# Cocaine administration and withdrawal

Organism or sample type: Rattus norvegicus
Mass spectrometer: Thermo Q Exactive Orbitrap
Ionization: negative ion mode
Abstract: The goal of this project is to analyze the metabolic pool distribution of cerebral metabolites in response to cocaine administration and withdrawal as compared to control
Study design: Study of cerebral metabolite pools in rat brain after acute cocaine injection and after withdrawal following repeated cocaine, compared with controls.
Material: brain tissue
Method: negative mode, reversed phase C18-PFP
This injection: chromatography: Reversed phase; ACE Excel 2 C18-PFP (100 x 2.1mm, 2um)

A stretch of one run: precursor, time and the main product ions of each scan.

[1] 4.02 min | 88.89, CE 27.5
strong (>30%): 89.06
medium (5-30%): 88.06

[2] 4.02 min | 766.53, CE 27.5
strong (>30%): 725.76 735.61 741.83 745.52 751.65 755.96 756.59
medium (5-30%): 687.54 697.31 707.19 721.91 729.81 736.32 739.98 744.32 746.53 750.34 752.56

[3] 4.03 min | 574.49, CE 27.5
strong (>30%): 563.52
weak (<5%): 556.25

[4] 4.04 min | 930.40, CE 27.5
strong (>30%): 487.16 487.89 885.53 886.30 889.61 893.46 908.25 912.42 915.56 918.58
medium (5-30%): 472.51 871.60 880.39 890.61 909.06 910.59 913.44 914.57

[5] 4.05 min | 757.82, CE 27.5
strong (>30%): 723.08 732.71 733.32 741.56 742.68 743.35
medium (5-30%): 694.87 723.80 727.03 734.19 736.91 737.69
weak (<5%): 717.16 731.27 735.40 738.49 739.54 745.56

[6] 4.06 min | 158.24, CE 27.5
strong (>30%): 158.19

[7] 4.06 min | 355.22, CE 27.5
strong (>30%): 311.16
medium (5-30%): 193.08 237.03
weak (<5%): 240.08 267.18

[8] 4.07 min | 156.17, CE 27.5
strong (>30%): 156.25
weak (<5%): 83.06 111.01 112.03 125.01 138.05 139.12

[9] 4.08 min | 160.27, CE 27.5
strong (>30%): 159.14
medium (5-30%): 160.15

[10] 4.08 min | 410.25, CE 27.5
strong (>30%): 281.16 392.16
medium (5-30%): 127.87 282.28 366.25 393.21

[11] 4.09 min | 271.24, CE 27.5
strong (>30%): 209.13 253.21
medium (5-30%): 210.16 254.17
weak (<5%): 227.01

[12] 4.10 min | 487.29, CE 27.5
strong (>30%): 469.25
medium (5-30%): 166.92 317.46 324.24 369.11 400.49 443.48 455.03
weak (<5%): 260.88 373.28 413.24 415.52 424.46 426.16 434.40 442.36 454.13 470.44

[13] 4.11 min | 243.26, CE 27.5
strong (>30%): 78.88
weak (<5%): 225.29

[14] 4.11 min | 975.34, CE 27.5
strong (>30%): 487.17 567.22

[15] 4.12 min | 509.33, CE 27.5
strong (>30%): 389.24 491.24
medium (5-30%): 390.27 473.29 492.33
weak (<5%): 447.22 474.22

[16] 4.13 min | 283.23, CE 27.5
strong (>30%): 221.15 265.13
medium (5-30%): 222.16 266.22

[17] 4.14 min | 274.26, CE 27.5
strong (>30%): 200.08
medium (5-30%): 201.11

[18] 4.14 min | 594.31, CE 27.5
strong (>30%): 496.26 576.27
medium (5-30%): 497.36 514.37 515.28 577.32
weak (<5%): 478.35 528.34 575.03

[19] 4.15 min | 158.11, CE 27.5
strong (>30%): 158.11
weak (<5%): 111.12 113.02 138.96 148.17

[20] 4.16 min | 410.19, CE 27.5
strong (>30%): 281.21 392.20
medium (5-30%): 127.94 282.31 305.31 366.21 393.23
weak (<5%): 367.18

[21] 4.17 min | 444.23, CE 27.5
strong (>30%): 127.96 145.97 315.21 400.29 426.15
medium (5-30%): 271.25 314.18 316.18 354.19 382.28 401.34 427.25
weak (<5%): 129.03 147.10 194.03 272.28 299.12 399.20

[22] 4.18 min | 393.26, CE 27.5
strong (>30%): 313.19
medium (5-30%): 314.23

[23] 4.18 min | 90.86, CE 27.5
strong (>30%): 90.91
medium (5-30%): 59.06 70.88
weak (<5%): 74.94 88.91

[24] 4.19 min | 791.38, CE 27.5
strong (>30%): 766.60 767.26 776.62
medium (5-30%): 770.78
weak (<5%): 771.59 777.45

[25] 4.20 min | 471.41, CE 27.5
strong (>30%): 352.30 356.32 396.29 409.26 427.38 453.34
medium (5-30%): 339.27 353.36 357.38 397.34 410.39 414.29 428.31 452.56 454.23
weak (<5%): 321.28 340.13 351.54

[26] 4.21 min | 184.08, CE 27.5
strong (>30%): 89.01 139.00 164.96
medium (5-30%): 68.93 94.21 124.95 140.96 152.94
weak (<5%): 91.93 111.95 117.83 121.08 125.83 140.13 148.83 153.98 154.88 156.93

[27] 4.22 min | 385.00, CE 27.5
strong (>30%): 305.03
medium (5-30%): 306.17

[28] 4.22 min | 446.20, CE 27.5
strong (>30%): 402.25 428.20
medium (5-30%): 127.96 145.91 262.01 273.19 274.26 317.10 403.26 427.10 429.29
weak (<5%): 255.14 272.47 316.42 318.22 383.57 384.36 401.18

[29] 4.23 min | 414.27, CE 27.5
strong (>30%): 339.30 352.28 370.27 396.34
medium (5-30%): 277.36 321.23 322.23 334.33 338.09 340.34 353.37 355.14 357.24 371.21 397.32
weak (<5%): 333.06 358.29 395.27

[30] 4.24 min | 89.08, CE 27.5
strong (>30%): 88.93
medium (5-30%): 87.97

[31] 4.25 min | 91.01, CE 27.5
strong (>30%): 90.86
medium (5-30%): 58.90 70.88
weak (<5%): 88.97

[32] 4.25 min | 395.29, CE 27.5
strong (>30%): 153.87 315.34 333.03 350.22 351.08 352.21 363.16 376.14 377.21
medium (5-30%): 219.07 265.37 304.25 314.27 318.19 323.19 344.77 378.10 395.01

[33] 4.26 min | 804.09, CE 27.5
strong (>30%): 763.25 773.80 779.29 789.49
medium (5-30%): 735.12 763.85 767.39 769.57 773.13 777.69 780.09 782.27 783.38 784.02 784.62 787.84 788.58 793.90

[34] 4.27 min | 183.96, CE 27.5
strong (>30%): 89.02 138.99 165.04
medium (5-30%): 109.02 113.07 126.01 140.02 141.07 152.97 155.05 166.36 170.11 179.30 184.09
weak (<5%): 68.92 101.00 124.99 156.20

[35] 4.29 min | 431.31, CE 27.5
strong (>30%): 159.97 304.06
medium (5-30%): 161.03 288.21 325.30 387.26
weak (<5%): 161.92 170.13 244.04 245.10 305.05 314.05 343.23 386.29 391.05 392.22 412.46 413.25

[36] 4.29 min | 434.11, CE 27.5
strong (>30%): 390.20

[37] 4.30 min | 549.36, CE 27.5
strong (>30%): 463.33 487.45 531.36
medium (5-30%): 464.49 488.43 532.41
weak (<5%): 233.20 305.24 415.31 506.36

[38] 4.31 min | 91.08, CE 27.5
strong (>30%): 90.87
medium (5-30%): 58.82 70.97
weak (<5%): 89.12

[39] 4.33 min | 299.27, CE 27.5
strong (>30%): 224.10
medium (5-30%): 185.19 225.21 237.12 255.02 281.11 282.06
weak (<5%): 113.03 180.08 283.05

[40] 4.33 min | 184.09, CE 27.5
strong (>30%): 89.02 138.98 140.05 165.09
medium (5-30%): 68.97 97.13 100.96 112.96 119.37 133.22 137.07 141.13 155.10 165.96 167.15 168.08 168.85 184.07

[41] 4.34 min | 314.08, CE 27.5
strong (>30%): 269.87
medium (5-30%): 183.14 227.10 272.83 295.15
weak (<5%): 128.11 246.87 273.92 298.19

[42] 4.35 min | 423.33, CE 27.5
strong (>30%): 153.98 378.19 405.12 409.01
medium (5-30%): 197.13 227.04 301.07 317.12 335.39 379.30 380.01 382.49 391.37 392.36 401.86 404.16 406.18 407.23

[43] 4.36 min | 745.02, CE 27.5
strong (>30%): 735.16
medium (5-30%): 699.65
weak (<5%): 696.96 697.60 703.70 709.59 734.34 736.16

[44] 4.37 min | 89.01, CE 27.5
strong (>30%): 88.93
medium (5-30%): 88.23

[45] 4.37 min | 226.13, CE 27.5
strong (>30%): 184.05
medium (5-30%): 182.04 185.25
weak (<5%): 153.07 167.13 181.04

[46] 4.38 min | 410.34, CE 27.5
strong (>30%): 281.20 392.14
medium (5-30%): 128.04 252.12 282.29 366.00 367.26 393.21
weak (<5%): 161.83 342.02 348.08

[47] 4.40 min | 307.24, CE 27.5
strong (>30%): 259.15 261.20 262.23
medium (5-30%): 260.22 263.20 279.07 289.13
weak (<5%): 233.19 245.16 257.17

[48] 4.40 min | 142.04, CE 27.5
strong (>30%): 142.15
weak (<5%): 70.98 95.03 96.65 97.81 99.08 100.99 102.92 113.05 114.04 123.01 124.18 126.92 133.10

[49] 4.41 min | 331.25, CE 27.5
strong (>30%): 161.92 269.19 287.18 313.21
medium (5-30%): 189.14 243.22 253.22 270.23 288.19 314.38
weak (<5%): 163.10 244.15

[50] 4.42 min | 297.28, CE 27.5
strong (>30%): 235.15 279.10
medium (5-30%): 236.17 280.18
weak (<5%): 209.93 253.28 281.07

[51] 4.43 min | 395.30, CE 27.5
strong (>30%): 303.85 323.04 350.88 352.14 378.18
medium (5-30%): 129.78 163.95 197.06 198.99 244.97 265.11 315.01 351.51 361.17 373.96 376.37 377.02 385.02

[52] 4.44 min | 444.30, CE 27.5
strong (>30%): 128.00 145.91 315.18 400.28 401.22 426.13 427.25
medium (5-30%): 181.07 224.99 253.18 271.17 314.18 316.24 382.31 399.16
weak (<5%): 254.20 356.20 370.29

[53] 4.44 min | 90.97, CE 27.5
strong (>30%): 91.02
medium (5-30%): 58.97 70.95
weak (<5%): 88.97

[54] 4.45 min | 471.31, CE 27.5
strong (>30%): 397.98 408.50 426.19 427.12 452.20 453.25 454.20
medium (5-30%): 291.04 339.42 341.30 342.22 394.34 395.50 409.32 428.49 430.90 438.47 439.19

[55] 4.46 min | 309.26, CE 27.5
strong (>30%): 247.12 291.16
medium (5-30%): 248.23 292.23
weak (<5%): 265.09

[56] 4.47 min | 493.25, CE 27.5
strong (>30%): 373.25 475.25 476.29
medium (5-30%): 374.31 449.19
weak (<5%): 250.96 315.34 363.51 383.48 396.37 405.22 448.36 450.26 457.24 461.97 465.21 471.39 493.20

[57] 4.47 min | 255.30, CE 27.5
strong (>30%): 211.04
medium (5-30%): 184.09 193.16 212.19 237.12 255.09
weak (<5%): 83.94 127.16 167.08 222.99 232.81 234.85 236.11 238.26

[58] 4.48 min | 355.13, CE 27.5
strong (>30%): 161.91 311.28
medium (5-30%): 193.08 310.65
weak (<5%): 237.12

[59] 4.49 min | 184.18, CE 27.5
strong (>30%): 88.91 138.92 141.11 165.02
medium (5-30%): 57.01 97.03 109.07 112.92 121.22 121.98 140.14 142.99 151.02 153.06 155.14 164.06 166.04 167.01

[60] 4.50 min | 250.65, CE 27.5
strong (>30%): 178.20 188.96 206.38 207.10 233.18 235.22
medium (5-30%): 141.88 178.98 181.19 187.07 190.11 192.17 205.49 221.17 223.38 228.62 232.07 235.95

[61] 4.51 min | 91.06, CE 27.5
strong (>30%): 90.97
weak (<5%): 58.93 70.96 88.87

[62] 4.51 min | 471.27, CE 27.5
strong (>30%): 453.36
medium (5-30%): 410.32 426.34 428.28 439.08 452.18 454.23
weak (<5%): 370.24 373.28 382.45 408.45 427.06 435.48

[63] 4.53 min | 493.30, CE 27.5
strong (>30%): 373.27 475.20
medium (5-30%): 374.24 449.13 457.24 476.28
weak (<5%): 448.25 450.24 458.33 461.13

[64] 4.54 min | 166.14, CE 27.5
strong (>30%): 122.93 148.90 157.21 166.08
medium (5-30%): 96.91 121.00 136.09 137.02 138.99 140.66 149.98
weak (<5%): 71.35 80.27 100.88 107.07 121.93 133.10 151.97

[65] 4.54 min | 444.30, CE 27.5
strong (>30%): 145.94 400.40 426.11
medium (5-30%): 127.97 181.04 224.99 271.18 314.16 315.26 382.17 399.09 401.39 427.25
weak (<5%): 282.28 339.22 371.36 383.25 408.88

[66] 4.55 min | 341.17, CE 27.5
strong (>30%): 223.17
medium (5-30%): 297.11 298.25
weak (<5%): 241.19 323.19

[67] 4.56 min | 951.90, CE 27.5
strong (>30%): 930.12
medium (5-30%): 929.42
weak (<5%): 918.82 936.94

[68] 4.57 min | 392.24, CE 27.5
strong (>30%): 274.13 348.22
medium (5-30%): 318.11 349.31
weak (<5%): 275.06 319.15

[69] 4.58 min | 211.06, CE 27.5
strong (>30%): 153.96 167.05

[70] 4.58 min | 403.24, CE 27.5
strong (>30%): 223.21
medium (5-30%): 142.90 161.01 178.88 224.24 358.27 359.25 362.86 384.22 385.19
weak (<5%): 282.48 284.02 294.95 297.19 326.30 330.42 360.14 403.12

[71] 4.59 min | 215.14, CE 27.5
strong (>30%): 169.05
medium (5-30%): 84.97 113.04 170.04 171.06 179.08 195.17 197.17 198.17
weak (<5%): 129.02 139.97 148.05 175.85 180.04 183.16 196.13 215.17

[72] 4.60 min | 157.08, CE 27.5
strong (>30%): 157.03
weak (<5%): 113.06 139.15

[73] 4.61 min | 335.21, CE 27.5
strong (>30%): 294.93
medium (5-30%): 186.94 275.29 290.31 291.21 316.19 317.31
weak (<5%): 221.09 241.03 257.13 261.36 262.24 272.18 273.16 274.44 276.52 292.21 318.20

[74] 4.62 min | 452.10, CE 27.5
strong (>30%): 154.06 297.22
weak (<5%): 432.99 434.20
